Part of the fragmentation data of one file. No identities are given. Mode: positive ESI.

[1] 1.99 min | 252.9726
|| m/z || I ||
|| 40.9532 || 25 ||
|| 43.0457 || 25 ||
|| 84.0692 || 9 ||
|| 84.9478 || 63 ||
|| 95.0509 || 7 ||
|| 99.0787 || 9 ||
|| 107.0352 || 19 ||
|| 110.0573 || 47 ||
|| 118.9739 || 3 ||
|| 130.0711 || 11 ||
|| 138.0403 || 5 ||
|| 146.1120 || 3 ||
|| 163.9623 || 13 ||
|| 206.9688 || 100 ||
|| 209.0046 || 13 ||

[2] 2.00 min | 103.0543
|| m/z || I ||
|| 43.0099 || 14 ||
|| 45.0432 || 4 ||
|| 51.0134 || 17 ||
|| 61.0179 || 4 ||
|| 75.0127 || 5 ||
|| 77.0276 || 100 ||

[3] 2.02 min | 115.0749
|| m/z || I ||
|| 40.9526 || 7 ||
|| 41.0307 || 100 ||
|| 42.0248 || 21 ||
|| 43.0098 || 38 ||
|| 43.0209 || 16 ||
|| 43.0473 || 6 ||
|| 45.0249 || 20 ||
|| 55.0100 || 5 ||
|| 55.0455 || 60 ||
|| 57.0600 || 12 ||
|| 69.0603 || 52 ||
|| 70.0541 || 21 ||
|| 73.0538 || 12 ||
|| 87.0326 || 12 ||
|| 87.0459 || 15 ||
|| 97.0631 || 6 ||

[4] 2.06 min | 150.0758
|| m/z || I ||
|| 42.0274 || 15 ||
|| 55.0225 || 14 ||
|| 56.0433 || 40 ||
|| 57.0375 || 21 ||
|| 61.0036 || 37 ||
|| 79.0211 || 7 ||
|| 82.0321 || 16 ||
|| 84.0368 || 10 ||
|| 86.0523 || 24 ||
|| 94.0308 || 13 ||
|| 106.0294 || 14 ||
|| 108.0334 || 10 ||
|| 108.0466 || 16 ||
|| 109.0421 || 100 ||
|| 119.0255 || 23 ||
|| 133.0199 || 7 ||
|| 133.0417 || 40 ||
|| 135.0437 || 28 ||

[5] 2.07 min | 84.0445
|| m/z || I ||
|| 41.0317 || 6 ||
|| 42.0280 || 41 ||
|| 44.0422 || 3 ||
|| 54.0266 || 16 ||
|| 55.0337 || 5 ||
|| 55.0481 || 18 ||
|| 56.0427 || 100 ||
|| 67.0462 || 4 ||
|| 68.0421 || 20 ||
|| 69.0488 || 7 ||
|| 82.0582 || 3 ||

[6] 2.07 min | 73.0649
|| m/z || I ||
|| 41.0332 || 31 ||
|| 42.0041 || 19 ||
|| 42.0270 || 22 ||
|| 43.0112 || 45 ||
|| 43.0305 || 12 ||
|| 45.0271 || 58 ||
|| 55.0107 || 34 ||
|| 55.0470 || 100 ||
|| 57.0501 || 43 ||
|| 58.0346 || 15 ||
|| 58.0509 || 22 ||

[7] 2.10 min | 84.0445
|| m/z || I ||
|| 41.0312 || 13 ||
|| 42.0272 || 29 ||
|| 44.0057 || 6 ||
|| 55.0096 || 6 ||
|| 55.0468 || 15 ||
|| 56.0415 || 100 ||
|| 57.0614 || 9 ||
|| 65.0292 || 4 ||
|| 67.0459 || 9 ||
|| 68.0418 || 9 ||
|| 69.0485 || 6 ||
|| 82.0560 || 7 ||

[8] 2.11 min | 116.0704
|| m/z || I ||
|| 44.0424 || 6 ||
|| 58.0574 || 5 ||
|| 70.0567 || 100 ||
|| 84.0716 || 24 ||
|| 88.0663 || 6 ||
|| 98.0865 || 16 ||

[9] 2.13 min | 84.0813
|| m/z || I ||
|| 41.0326 || 30 ||
|| 42.0276 || 33 ||
|| 52.0245 || 7 ||
|| 55.0480 || 4 ||
|| 56.0427 || 100 ||
|| 65.0311 || 5 ||
|| 67.0291 || 5 ||
|| 67.0464 || 9 ||
|| 68.0409 || 4 ||
|| 69.0494 || 9 ||
|| 82.0561 || 6 ||

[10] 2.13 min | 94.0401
|| m/z || I ||
|| 40.0121 || 36 ||
|| 40.0232 || 8 ||
|| 41.0332 || 19 ||
|| 43.0134 || 14 ||
|| 53.0317 || 14 ||
|| 55.0112 || 45 ||
|| 64.0091 || 10 ||
|| 65.0312 || 60 ||
|| 66.0381 || 44 ||
|| 67.0218 || 100 ||
|| 77.0315 || 5 ||
|| 78.0325 || 29 ||
|| 79.0090 || 10 ||
|| 79.0434 || 12 ||
|| 80.0430 || 23 ||
|| 80.0703 || 3 ||
|| 92.0390 || 12 ||

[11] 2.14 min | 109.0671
|| m/z || I ||
|| 41.0329 || 7 ||
|| 43.0109 || 14 ||
|| 51.0149 || 6 ||
|| 53.0303 || 16 ||
|| 55.0216 || 6 ||
|| 65.0314 || 49 ||
|| 66.0381 || 38 ||
|| 69.0488 || 9 ||
|| 77.0293 || 10 ||
|| 79.0456 || 65 ||
|| 80.0400 || 6 ||
|| 81.0606 || 14 ||
|| 82.0311 || 6 ||
|| 91.0454 || 45 ||
|| 92.0417 || 6 ||
|| 93.0349 || 6 ||
|| 94.0330 || 100 ||
|| 107.0412 || 13 ||

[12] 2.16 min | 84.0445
|| m/z || I ||
|| 41.0320 || 15 ||
|| 42.0281 || 38 ||
|| 43.0477 || 3 ||
|| 56.0429 || 100 ||
|| 67.0450 || 5 ||
|| 68.0429 || 11 ||
|| 69.0492 || 5 ||
|| 82.0569 || 7 ||

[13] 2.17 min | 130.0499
|| m/z || I ||
|| 41.0329 || 23 ||
|| 43.0477 || 6 ||
|| 56.0430 || 39 ||
|| 70.0562 || 6 ||
|| 74.0886 || 4 ||
|| 76.0165 || 4 ||
|| 84.0361 || 100 ||
|| 84.0731 || 37 ||
|| 86.0167 || 4 ||

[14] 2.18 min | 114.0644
|| m/z || I ||
|| 41.0332 || 17 ||
|| 43.0229 || 7 ||
|| 43.0481 || 9 ||
|| 44.0436 || 100 ||
|| 56.0422 || 12 ||
|| 68.0417 || 8 ||
|| 69.0443 || 3 ||
|| 70.0568 || 11 ||
|| 72.0345 || 3 ||

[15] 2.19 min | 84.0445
|| m/z || I ||
|| 41.0320 || 27 ||
|| 42.0268 || 28 ||
|| 55.0089 || 4 ||
|| 55.0462 || 11 ||
|| 56.0419 || 100 ||
|| 65.0309 || 4 ||
|| 69.0487 || 13 ||

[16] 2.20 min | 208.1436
|| m/z || I ||
|| 43.0103 || 60 ||
|| 69.0333 || 6 ||
|| 76.9159 || 10 ||
|| 83.0504 || 36 ||
|| 93.0343 || 23 ||
|| 98.0491 || 14 ||
|| 110.0608 || 100 ||
|| 118.9997 || 5 ||
|| 124.0351 || 3 ||
|| 149.0377 || 7 ||
|| 152.0617 || 4 ||
|| 162.0937 || 19 ||

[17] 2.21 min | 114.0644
|| m/z || I ||
|| 41.0315 || 19 ||
|| 42.0263 || 7 ||
|| 43.0213 || 5 ||
|| 43.0473 || 8 ||
|| 44.0424 || 100 ||
|| 56.0410 || 14 ||
|| 57.0615 || 8 ||
|| 58.0581 || 3 ||
|| 59.0045 || 3 ||
|| 68.0417 || 4 ||
|| 70.0556 || 14 ||
|| 72.9275 || 6 ||
|| 86.0509 || 4 ||

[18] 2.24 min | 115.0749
|| m/z || I ||
|| 40.9536 || 16 ||
|| 41.0311 || 92 ||
|| 44.0256 || 17 ||
|| 44.0413 || 6 ||
|| 45.0265 || 100 ||
|| 45.0445 || 19 ||
|| 45.0568 || 5 ||
|| 55.0460 || 8 ||
|| 57.0464 || 5 ||
|| 59.0409 || 6 ||
|| 63.0146 || 4 ||
|| 67.0443 || 15 ||
|| 69.0616 || 27 ||
|| 70.0561 || 29 ||
|| 73.0546 || 17 ||
|| 97.0547 || 10 ||
|| 99.0932 || 10 ||

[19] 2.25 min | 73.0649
|| m/z || I ||
|| 41.0321 || 15 ||
|| 42.0265 || 9 ||
|| 43.0111 || 57 ||
|| 43.0302 || 16 ||
|| 43.0462 || 22 ||
|| 44.0423 || 18 ||
|| 44.4000 || 4 ||
|| 45.0265 || 100 ||
|| 53.0296 || 11 ||
|| 55.0099 || 53 ||
|| 55.0459 || 83 ||
|| 56.0397 || 4 ||
|| 57.0444 || 9 ||
|| 58.0337 || 7 ||
|| 58.0510 || 36 ||

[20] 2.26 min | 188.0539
|| m/z || I ||
|| 58.0566 || 95 ||
|| 67.0060 || 42 ||
|| 82.9265 || 46 ||
|| 84.0711 || 60 ||
|| 102.0800 || 100 ||
|| 104.9941 || 27 ||
|| 107.0774 || 66 ||
|| 107.1143 || 4 ||
|| 113.0481 || 60 ||
|| 115.1423 || 17 ||
|| 116.0591 || 70 ||
|| 116.0921 || 4 ||
|| 124.0127 || 11 ||

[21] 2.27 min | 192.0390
|| m/z || I ||
|| 42.0259 || 100 ||
|| 60.0727 || 71 ||
|| 62.9807 || 66 ||
|| 105.0596 || 24 ||
|| 119.0378 || 84 ||
|| 123.0788 || 43 ||
|| 133.0804 || 19 ||
|| 135.0529 || 9 ||
|| 136.0383 || 7 ||
|| 146.0182 || 24 ||
|| 146.0847 || 35 ||
|| 147.0930 || 71 ||
|| 148.1012 || 44 ||
|| 164.0575 || 21 ||
|| 174.0867 || 76 ||
|| 175.0290 || 28 ||
|| 177.0621 || 59 ||

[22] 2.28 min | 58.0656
|| m/z || I ||
|| 41.0319 || 70 ||
|| 41.0572 || 10 ||
|| 42.0275 || 100 ||
|| 43.0245 || 13 ||
|| 43.0340 || 32 ||
|| 56.0401 || 9 ||

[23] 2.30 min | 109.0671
|| m/z || I ||
|| 41.0319 || 14 ||
|| 53.0307 || 25 ||
|| 54.0256 || 12 ||
|| 55.0102 || 10 ||
|| 55.0215 || 40 ||
|| 55.0453 || 16 ||
|| 65.0292 || 33 ||
|| 67.0204 || 15 ||
|| 67.0462 || 14 ||
|| 69.0220 || 11 ||
|| 79.0437 || 24 ||
|| 81.0230 || 6 ||
|| 81.0467 || 9 ||
|| 81.0600 || 10 ||
|| 91.0435 || 49 ||
|| 92.0463 || 12 ||
|| 94.0311 || 100 ||
|| 109.0653 || 8 ||

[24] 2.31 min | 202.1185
|| m/z || I ||
|| 43.0470 || 16 ||
|| 44.0424 || 9 ||
|| 57.0364 || 4 ||
|| 57.0603 || 10 ||
|| 58.0565 || 9 ||
|| 62.0516 || 32 ||
|| 70.0568 || 64 ||
|| 71.0384 || 16 ||
|| 71.0511 || 100 ||
|| 82.0412 || 3 ||
|| 84.0704 || 9 ||
|| 88.0744 || 5 ||
|| 98.0723 || 4 ||
|| 102.0811 || 55 ||
|| 115.0288 || 5 ||
|| 123.1040 || 8 ||
|| 128.0968 || 4 ||

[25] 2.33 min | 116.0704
|| m/z || I ||
|| 43.0347 || 5 ||
|| 46.0295 || 5 ||
|| 55.0093 || 6 ||
|| 56.0405 || 3 ||
|| 57.0261 || 8 ||
|| 58.9861 || 4 ||
|| 70.0565 || 100 ||
|| 84.0703 || 9 ||
|| 98.0867 || 49 ||
|| 99.0951 || 11 ||

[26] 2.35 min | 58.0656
|| m/z || I ||
|| 41.0312 || 22 ||
|| 42.0271 || 100 ||
|| 43.0333 || 26 ||
|| 44.0424 || 13 ||

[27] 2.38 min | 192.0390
|| m/z || I ||
|| 43.0482 || 7 ||
|| 45.0286 || 29 ||
|| 60.0724 || 23 ||
|| 86.0422 || 10 ||
|| 132.0347 || 97 ||
|| 133.0814 || 51 ||
|| 146.0183 || 63 ||
|| 146.0876 || 44 ||
|| 147.0950 || 100 ||
|| 174.0064 || 27 ||
|| 177.0750 || 15 ||

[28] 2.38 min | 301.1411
|| m/z || I ||
|| 88.0303 || 4 ||
|| 99.0836 || 3 ||
|| 110.9687 || 5 ||
|| 122.0204 || 6 ||
|| 124.0340 || 14 ||
|| 126.0498 || 6 ||
|| 129.0967 || 4 ||
|| 136.0423 || 4 ||
|| 140.0297 || 11 ||
|| 143.0224 || 5 ||
|| 152.0285 || 7 ||
|| 153.0125 || 29 ||
|| 154.0394 || 6 ||
|| 170.0396 || 100 ||
|| 176.0578 || 6 ||
|| 205.0604 || 4 ||
|| 226.0329 || 7 ||
|| 284.1075 || 5 ||

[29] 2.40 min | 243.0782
|| m/z || I ||
|| 70.0599 || 100 ||
|| 87.9694 || 42 ||
|| 88.0310 || 15 ||
|| 111.0471 || 11 ||
|| 112.0235 || 75 ||
|| 112.1062 || 36 ||
|| 113.9766 || 22 ||
|| 127.9933 || 59 ||
|| 128.1192 || 21 ||
|| 158.1049 || 32 ||
|| 170.0404 || 46 ||
|| 175.0328 || 19 ||
|| 184.9705 || 61 ||
|| 197.0934 || 53 ||
|| 197.1317 || 5 ||
|| 243.0757 || 24 ||

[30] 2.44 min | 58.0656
|| m/z || I ||
|| 41.0348 || 47 ||
|| 42.0294 || 100 ||
|| 43.0378 || 73 ||
|| 43.2209 || 3 ||

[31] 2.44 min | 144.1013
|| m/z || I ||
|| 41.0346 || 9 ||
|| 43.0492 || 10 ||
|| 55.0495 || 23 ||
|| 56.9604 || 10 ||
|| 57.0643 || 12 ||
|| 58.0602 || 100 ||
|| 59.0434 || 13 ||
|| 59.0673 || 10 ||
|| 67.0496 || 9 ||
|| 71.0657 || 7 ||
|| 81.0634 || 9 ||
|| 84.0370 || 12 ||
|| 84.0752 || 76 ||
|| 85.0222 || 5 ||
|| 96.0751 || 10 ||
|| 98.0897 || 78 ||
|| 98.9950 || 10 ||
|| 102.0488 || 13 ||

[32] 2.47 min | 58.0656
|| m/z || I ||
|| 41.0347 || 36 ||
|| 42.0308 || 100 ||
|| 43.0381 || 64 ||
|| 44.0457 || 16 ||

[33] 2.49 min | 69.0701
|| m/z || I ||
|| 41.0354 || 100 ||
|| 42.0298 || 8 ||

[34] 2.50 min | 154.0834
|| m/z || I ||
|| 40.9693 || 25 ||
|| 43.0269 || 15 ||
|| 56.9616 || 21 ||
|| 67.0514 || 56 ||
|| 69.0412 || 7 ||
|| 69.0683 || 100 ||
|| 70.0642 || 8 ||
|| 80.0457 || 4 ||
|| 81.0422 || 58 ||
|| 108.0801 || 62 ||
|| 111.0334 || 34 ||
|| 136.0373 || 66 ||
|| 136.0734 || 5 ||
|| 154.0821 || 49 ||

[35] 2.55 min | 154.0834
|| m/z || I ||
|| 40.9592 || 100 ||
|| 41.0367 || 80 ||
|| 59.0492 || 98 ||
|| 59.0784 || 5 ||
|| 66.0324 || 41 ||
|| 69.0682 || 68 ||
|| 84.0790 || 98 ||
|| 110.0406 || 60 ||

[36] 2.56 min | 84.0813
|| m/z || I ||
|| 41.0379 || 17 ||
|| 42.0333 || 5 ||
|| 43.0415 || 4 ||
|| 52.0289 || 4 ||
|| 55.0525 || 18 ||
|| 56.0484 || 100 ||
|| 65.0361 || 7 ||
|| 67.0513 || 5 ||
|| 82.0634 || 6 ||
|| 84.0791 || 39 ||

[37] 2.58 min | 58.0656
|| m/z || I ||
|| 41.0391 || 31 ||
|| 42.0336 || 19 ||
|| 43.0411 || 100 ||
|| 58.0633 || 51 ||

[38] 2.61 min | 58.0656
|| m/z || I ||
|| 41.0382 || 100 ||
|| 42.0339 || 42 ||
|| 43.0414 || 29 ||
|| 58.0655 || 29 ||

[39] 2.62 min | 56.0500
|| m/z || I ||
|| 41.0260 || 100 ||
|| 56.0493 || 67 ||

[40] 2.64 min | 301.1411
|| m/z || I ||
|| 56.9641 || 10 ||
|| 80.9477 || 11 ||
|| 86.0947 || 7 ||
|| 109.0306 || 5 ||
|| 124.0427 || 38 ||
|| 125.0493 || 7 ||
|| 140.0373 || 12 ||
|| 152.0352 || 7 ||
|| 153.0218 || 34 ||
|| 170.0107 || 14 ||
|| 170.0476 || 100 ||
|| 175.1170 || 6 ||
|| 176.0634 || 34 ||
|| 195.1238 || 7 ||
|| 283.1316 || 10 ||
|| 284.1139 || 8 ||
|| 284.1300 || 12 ||
|| 301.1405 || 17 ||

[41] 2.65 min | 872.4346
|| m/z || I ||
|| 112.8934 || 6 ||
|| 132.1021 || 4 ||
|| 650.0701 || 7 ||
|| 657.1556 || 5 ||
|| 709.9426 || 4 ||
|| 741.0427 || 5 ||
|| 741.9465 || 4 ||
|| 742.0338 || 10 ||
|| 768.3887 || 4 ||
|| 798.3963 || 4 ||
|| 806.3742 || 4 ||
|| 809.9291 || 4 ||
|| 810.3883 || 5 ||
|| 813.5204 || 4 ||
|| 828.4086 || 13 ||
|| 837.0571 || 4 ||
|| 852.7461 || 7 ||
|| 872.4312 || 100 ||

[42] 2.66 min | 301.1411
|| m/z || I ||
|| 56.9641 || 6 ||
|| 69.0325 || 5 ||
|| 80.9476 || 6 ||
|| 111.0903 || 4 ||
|| 112.0977 || 8 ||
|| 124.0420 || 22 ||
|| 140.0373 || 11 ||
|| 152.0380 || 12 ||
|| 153.0201 || 22 ||
|| 157.1101 || 4 ||
|| 170.0124 || 12 ||
|| 170.0479 || 100 ||
|| 176.0638 || 13 ||
|| 188.0009 || 5 ||
|| 241.1554 || 4 ||
|| 283.1312 || 8 ||
|| 284.1150 || 9 ||
|| 301.1408 || 21 ||

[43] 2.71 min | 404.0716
|| m/z || I ||
|| 80.9479 || 9 ||
|| 86.0976 || 5 ||
|| 87.9770 || 8 ||
|| 151.0224 || 7 ||
|| 155.0646 || 5 ||
|| 176.0623 || 6 ||
|| 186.9395 || 6 ||
|| 191.0296 || 11 ||
|| 225.9752 || 6 ||
|| 226.0400 || 7 ||
|| 228.0077 || 7 ||
|| 238.0240 || 8 ||
|| 242.0178 || 100 ||
|| 289.0428 || 8 ||
|| 314.0361 || 6 ||
|| 315.0373 || 7 ||
|| 349.6812 || 6 ||
|| 386.1362 || 5 ||

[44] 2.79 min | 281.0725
|| m/z || I ||
|| 62.9807 || 100 ||
|| 82.9449 || 73 ||
|| 98.1060 || 67 ||
|| 114.0568 || 35 ||
|| 117.9880 || 95 ||
|| 119.0481 || 74 ||
|| 135.0239 || 75 ||
|| 136.0370 || 63 ||
|| 160.0404 || 45 ||
|| 164.9299 || 39 ||
|| 177.0093 || 40 ||
|| 179.0777 || 55 ||
|| 190.0186 || 66 ||
|| 201.0125 || 51 ||
|| 203.0915 || 50 ||
|| 222.0195 || 36 ||
|| 240.0210 || 42 ||
|| 258.1376 || 43 ||

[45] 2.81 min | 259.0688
|| m/z || I ||
|| 40.9994 || 51 ||
|| 68.9646 || 55 ||
|| 69.0712 || 81 ||
|| 70.9579 || 74 ||
|| 81.0686 || 72 ||
|| 84.0425 || 80 ||
|| 84.0802 || 71 ||
|| 85.0876 || 45 ||
|| 98.9860 || 61 ||
|| 99.0120 || 44 ||
|| 111.0113 || 57 ||
|| 146.0240 || 44 ||
|| 157.0678 || 68 ||
|| 167.9801 || 46 ||
|| 170.0198 || 43 ||
|| 203.8013 || 43 ||
|| 213.1293 || 100 ||
|| 217.8261 || 46 ||

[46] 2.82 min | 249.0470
|| m/z || I ||
|| 44.0200 || 8 ||
|| 70.0635 || 10 ||
|| 73.0102 || 10 ||
|| 85.0087 || 10 ||
|| 86.9903 || 6 ||
|| 96.9209 || 6 ||
|| 98.0960 || 6 ||
|| 100.0209 || 100 ||
|| 116.0161 || 37 ||
|| 116.0720 || 17 ||
|| 123.0963 || 12 ||
|| 128.0202 || 11 ||
|| 144.0097 || 13 ||
|| 146.0269 || 39 ||
|| 146.0440 || 19 ||
|| 157.0408 || 12 ||
|| 203.0470 || 30 ||
|| 231.1394 || 12 ||

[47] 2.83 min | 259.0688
|| m/z || I ||
|| 58.0656 || 49 ||
|| 58.9974 || 70 ||
|| 61.0844 || 41 ||
|| 70.0690 || 100 ||
|| 80.9465 || 51 ||
|| 84.0432 || 56 ||
|| 96.0036 || 54 ||
|| 101.0685 || 54 ||
|| 137.0583 || 34 ||
|| 139.0452 || 48 ||
|| 147.0767 || 43 ||
|| 154.9684 || 39 ||
|| 163.0758 || 58 ||
|| 165.1118 || 45 ||
|| 168.0387 || 35 ||
|| 213.0672 || 70 ||
|| 213.1311 || 61 ||
|| 214.0429 || 47 ||

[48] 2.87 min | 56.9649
|| m/z || I ||
|| 42.0344 || 24 ||
|| 55.0400 || 1 ||
|| 56.9654 || 100 ||

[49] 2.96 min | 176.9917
|| m/z || I ||
|| 40.9686 || 16 ||
|| 55.0192 || 100 ||
|| 56.0488 || 80 ||
|| 71.0679 || 76 ||
|| 80.0477 || 29 ||
|| 80.9711 || 11 ||
|| 85.0383 || 89 ||
|| 92.9992 || 44 ||
|| 98.9864 || 50 ||
|| 117.9560 || 15 ||
|| 121.0752 || 61 ||
|| 131.0579 || 9 ||
|| 135.0559 || 40 ||
|| 135.1149 || 55 ||
|| 135.1481 || 6 ||
|| 145.0834 || 6 ||
|| 151.9470 || 18 ||
|| 159.0689 || 35 ||

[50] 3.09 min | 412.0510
|| m/z || I ||
|| 76.0210 || 11 ||
|| 168.0511 || 5 ||
|| 175.0900 || 6 ||
|| 176.0636 || 38 ||
|| 190.9497 || 6 ||
|| 192.0381 || 100 ||
|| 199.1029 || 6 ||
|| 202.0582 || 7 ||
|| 212.1026 || 8 ||
|| 226.0887 || 6 ||
|| 230.0758 || 12 ||
|| 248.0821 || 20 ||
|| 264.0531 || 12 ||
|| 300.1434 || 7 ||
|| 338.1133 || 6 ||
|| 354.0904 || 53 ||
|| 355.0917 || 10 ||
|| 395.1538 || 6 ||

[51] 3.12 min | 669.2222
|| m/z || I ||
|| 192.0392 || 43 ||
|| 264.0580 || 18 ||
|| 286.0411 || 12 ||
|| 299.0432 || 9 ||
|| 322.1838 || 7 ||
|| 338.1172 || 13 ||
|| 340.0524 || 13 ||
|| 345.1131 || 20 ||
|| 354.0907 || 100 ||
|| 355.0860 || 9 ||
|| 375.0136 || 19 ||
|| 376.0168 || 21 ||
|| 390.9662 || 7 ||
|| 417.1306 || 17 ||
|| 469.2461 || 7 ||
|| 507.1663 || 39 ||
|| 579.1777 || 8 ||
|| 669.2230 || 33 ||

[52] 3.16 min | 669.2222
|| m/z || I ||
|| 114.8926 || 12 ||
|| 192.0394 || 31 ||
|| 320.1006 || 8 ||
|| 340.0488 || 16 ||
|| 345.1131 || 15 ||
|| 349.1696 || 11 ||
|| 354.0918 || 100 ||
|| 355.0952 || 8 ||
|| 375.0133 || 39 ||
|| 376.0051 || 10 ||
|| 376.1025 || 8 ||
|| 376.9902 || 7 ||
|| 377.0185 || 9 ||
|| 418.1334 || 7 ||
|| 507.1705 || 46 ||
|| 508.1743 || 8 ||
|| 522.9438 || 8 ||
|| 669.2184 || 41 ||

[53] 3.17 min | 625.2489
|| m/z || I ||
|| 192.0382 || 11 ||
|| 230.0685 || 33 ||
|| 231.0704 || 9 ||
|| 240.0882 || 15 ||
|| 242.0671 || 12 ||
|| 272.0793 || 16 ||
|| 301.1410 || 33 ||
|| 311.1617 || 18 ||
|| 331.0414 || 14 ||
|| 332.1007 || 25 ||
|| 343.1503 || 17 ||
|| 361.1691 || 13 ||
|| 391.1715 || 14 ||
|| 402.0613 || 9 ||
|| 463.1967 || 100 ||
|| 464.1954 || 11 ||
|| 505.2136 || 8 ||
|| 625.2399 || 22 ||

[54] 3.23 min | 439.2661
|| m/z || I ||
|| 70.0652 || 4 ||
|| 87.1002 || 5 ||
|| 118.0864 || 43 ||
|| 136.0626 || 5 ||
|| 175.1185 || 13 ||
|| 176.0637 || 5 ||
|| 190.0943 || 13 ||
|| 259.0408 || 4 ||
|| 266.1157 || 3 ||
|| 278.8138 || 5 ||
|| 291.0346 || 3 ||
|| 305.1579 || 10 ||
|| 313.9124 || 6 ||
|| 317.1466 || 5 ||
|| 322.1851 || 100 ||
|| 323.1891 || 5 ||
|| 344.1553 || 4 ||
|| 403.0122 || 5 ||

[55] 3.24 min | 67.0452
|| m/z || I ||
|| 40.0189 || 73 ||
|| 40.0305 || 22 ||
|| 41.0272 || 79 ||
|| 41.0391 || 34 ||
|| 51.0229 || 26 ||
|| 67.0413 || 100 ||

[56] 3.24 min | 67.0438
|| m/z || I ||
|| 40.0177 || 57 ||
|| 41.0268 || 100 ||
|| 41.0391 || 91 ||
|| 51.0237 || 27 ||
|| 67.0409 || 65 ||

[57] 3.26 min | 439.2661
|| m/z || I ||
|| 60.0542 || 8 ||
|| 72.0798 || 6 ||
|| 116.0702 || 7 ||
|| 118.0853 || 77 ||
|| 171.0487 || 7 ||
|| 175.1199 || 14 ||
|| 176.0644 || 5 ||
|| 176.9908 || 13 ||
|| 234.0589 || 3 ||
|| 236.1221 || 4 ||
|| 245.1251 || 7 ||
|| 305.1609 || 3 ||
|| 308.1027 || 4 ||
|| 312.1568 || 5 ||
|| 322.1857 || 100 ||
|| 323.1890 || 11 ||
|| 338.1180 || 3 ||
|| 403.0077 || 17 ||

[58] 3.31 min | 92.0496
|| m/z || I ||
|| 42.0341 || 100 ||
|| 43.0415 || 33 ||
|| 50.9882 || 4 ||
|| 65.0391 || 61 ||

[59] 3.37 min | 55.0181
|| m/z || I ||
|| 55.0005 || 53 ||
|| 55.0178 || 100 ||

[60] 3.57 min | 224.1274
|| m/z || I ||
|| 60.0814 || 100 ||
|| 91.0560 || 3 ||
|| 93.0703 || 13 ||
|| 110.9726 || 6 ||
|| 119.0474 || 9 ||
|| 123.0428 || 53 ||
|| 134.0602 || 12 ||
|| 139.1298 || 14 ||
|| 139.9776 || 8 ||
|| 145.0230 || 7 ||
|| 147.0437 || 39 ||
|| 148.0443 || 7 ||
|| 153.0532 || 11 ||
|| 163.9743 || 4 ||
|| 165.0499 || 4 ||
|| 178.0812 || 11 ||
|| 205.9835 || 5 ||
|| 220.8037 || 5 ||

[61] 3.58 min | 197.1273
|| m/z || I ||
|| 56.9658 || 5 ||
|| 68.9831 || 9 ||
|| 84.0437 || 7 ||
|| 84.0803 || 16 ||
|| 86.0982 || 7 ||
|| 95.0404 || 4 ||
|| 123.0920 || 11 ||
|| 125.1080 || 9 ||
|| 126.0541 || 9 ||
|| 137.0844 || 9 ||
|| 139.0403 || 6 ||
|| 141.1037 || 6 ||
|| 151.0922 || 5 ||
|| 152.1024 || 4 ||
|| 153.0468 || 5 ||
|| 179.1207 || 9 ||
|| 182.0983 || 10 ||
|| 197.1263 || 100 ||

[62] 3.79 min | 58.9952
|| m/z || I ||
|| 42.0346 || 20 ||
|| 43.0188 || 25 ||
|| 43.0288 || 17 ||
|| 43.0428 || 13 ||
|| 44.0496 || 3 ||
|| 44.9777 || 4 ||
|| 44.9870 || 1 ||
|| 56.9797 || 9 ||
|| 58.9952 || 100 ||

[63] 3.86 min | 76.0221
|| m/z || I ||
|| 43.0427 || 30 ||
|| 57.9874 || 21 ||
|| 58.0653 || 38 ||
|| 58.0869 || 3 ||
|| 58.9958 || 100 ||

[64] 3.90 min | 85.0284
|| m/z || I ||
|| 40.9706 || 100 ||
|| 41.0394 || 5 ||
|| 42.0345 || 4 ||
|| 44.9983 || 4 ||
|| 55.9356 || 13 ||
|| 56.9432 || 10 ||
|| 56.9644 || 6 ||
|| 57.0535 || 3 ||
|| 85.0277 || 17 ||

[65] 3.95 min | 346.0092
|| m/z || I ||
|| 58.0657 || 23 ||
|| 110.0277 || 20 ||
|| 112.0994 || 100 ||
|| 113.1058 || 16 ||
|| 140.0015 || 16 ||
|| 152.0589 || 29 ||
|| 153.0747 || 19 ||
|| 156.9834 || 21 ||
|| 168.0357 || 43 ||
|| 196.0292 || 23 ||
|| 199.0149 || 49 ||
|| 200.9724 || 28 ||
|| 204.1177 || 16 ||
|| 212.0209 || 34 ||
|| 214.0365 || 29 ||
|| 243.0074 || 24 ||
|| 258.0300 || 56 ||
|| 302.0166 || 32 ||

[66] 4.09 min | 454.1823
|| m/z || I ||
|| 70.0291 || 33 ||
|| 70.0645 || 34 ||
|| 130.0641 || 38 ||
|| 156.0811 || 52 ||
|| 170.0609 || 39 ||
|| 181.1036 || 38 ||
|| 183.0885 || 34 ||
|| 186.0200 || 36 ||
|| 258.1061 || 31 ||
|| 287.0953 || 35 ||
|| 290.0497 || 31 ||
|| 316.1249 || 100 ||
|| 332.1144 || 34 ||
|| 334.1371 || 47 ||
|| 357.6584 || 41 ||
|| 358.9803 || 32 ||
|| 389.6772 || 31 ||
|| 418.1568 || 43 ||

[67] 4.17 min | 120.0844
|| m/z || I ||
|| 77.0277 || 61 ||
|| 91.0424 || 23 ||
|| 93.0578 || 9 ||
|| 103.0428 || 100 ||

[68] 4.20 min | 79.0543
|| m/z || I ||
|| 51.0130 || 51 ||
|| 53.0284 || 9 ||
|| 77.0268 || 100 ||

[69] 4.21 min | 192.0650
|| m/z || I ||
|| 77.0256 || 6 ||
|| 91.0418 || 6 ||
|| 94.0520 || 32 ||
|| 98.9942 || 8 ||
|| 104.0359 || 11 ||
|| 105.0576 || 8 ||
|| 116.9617 || 5 ||
|| 116.9862 || 5 ||
|| 118.0505 || 16 ||
|| 120.0306 || 4 ||
|| 128.0353 || 6 ||
|| 132.0300 || 30 ||
|| 134.0838 || 5 ||
|| 146.0452 || 100 ||
|| 146.0810 || 11 ||
|| 150.0380 || 10 ||
|| 163.0409 || 8 ||
|| 174.0389 || 4 ||

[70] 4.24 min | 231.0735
|| m/z || I ||
|| 55.0433 || 34 ||
|| 56.0392 || 68 ||
|| 58.0537 || 19 ||
|| 72.0676 || 41 ||
|| 86.0171 || 46 ||
|| 98.0175 || 46 ||
|| 115.0238 || 45 ||
|| 127.1165 || 63 ||
|| 130.0756 || 47 ||
|| 130.9638 || 66 ||
|| 141.0893 || 12 ||
|| 142.0198 || 17 ||
|| 142.0676 || 30 ||
|| 145.0910 || 39 ||
|| 150.0404 || 44 ||
|| 161.0591 || 52 ||
|| 171.0464 || 100 ||
|| 185.0563 || 39 ||

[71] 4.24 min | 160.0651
|| m/z || I ||
|| 42.0246 || 25 ||
|| 45.0239 || 10 ||
|| 55.0329 || 10 ||
|| 56.0391 || 85 ||
|| 58.0196 || 8 ||
|| 60.0339 || 43 ||
|| 70.0547 || 8 ||
|| 74.0488 || 52 ||
|| 77.0251 || 7 ||
|| 86.0480 || 100 ||
|| 88.0256 || 11 ||
|| 98.0839 || 33 ||
|| 105.0566 || 12 ||
|| 114.0403 || 25 ||
|| 115.0416 || 16 ||
|| 117.0422 || 8 ||
|| 132.0641 || 21 ||
|| 143.0547 || 8 ||

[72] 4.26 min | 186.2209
|| m/z || I ||
|| 41.0288 || 35 ||
|| 43.0068 || 3 ||
|| 55.0437 || 8 ||
|| 57.0589 || 56 ||
|| 70.0539 || 11 ||
|| 72.0694 || 12 ||
|| 74.0844 || 32 ||
|| 84.0685 || 19 ||
|| 85.0524 || 4 ||
|| 86.0830 || 7 ||
|| 113.9484 || 4 ||
|| 117.0358 || 7 ||
|| 128.0313 || 3 ||
|| 128.1292 || 12 ||
|| 130.1454 || 100 ||
|| 140.1287 || 12 ||
|| 168.0875 || 3 ||

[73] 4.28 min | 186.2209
|| m/z || I ||
|| 41.0295 || 26 ||
|| 55.0434 || 11 ||
|| 56.0388 || 8 ||
|| 57.0590 || 68 ||
|| 70.0531 || 5 ||
|| 71.0596 || 4 ||
|| 72.0686 || 10 ||
|| 74.0845 || 9 ||
|| 84.0676 || 5 ||
|| 86.0447 || 3 ||
|| 86.0822 || 6 ||
|| 98.0332 || 7 ||
|| 100.9554 || 4 ||
|| 112.0389 || 7 ||
|| 123.0977 || 5 ||
|| 128.1300 || 8 ||
|| 130.1446 || 100 ||
|| 140.1292 || 15 ||

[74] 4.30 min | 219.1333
|| m/z || I ||
|| 42.0250 || 21 ||
|| 44.0399 || 7 ||
|| 56.0375 || 10 ||
|| 56.9535 || 9 ||
|| 60.0339 || 96 ||
|| 72.0684 || 12 ||
|| 86.0841 || 100 ||
|| 87.0881 || 16 ||
|| 88.0252 || 8 ||
|| 97.9589 || 10 ||
|| 130.0355 || 11 ||
|| 132.0875 || 9 ||
|| 148.9894 || 7 ||
|| 161.0483 || 9 ||
|| 172.9697 || 13 ||
|| 174.0812 || 10 ||
|| 175.0163 || 8 ||
|| 176.0009 || 9 ||

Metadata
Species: Homo sapiens
Mass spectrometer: 6545 Q-TOF LC/MS
Data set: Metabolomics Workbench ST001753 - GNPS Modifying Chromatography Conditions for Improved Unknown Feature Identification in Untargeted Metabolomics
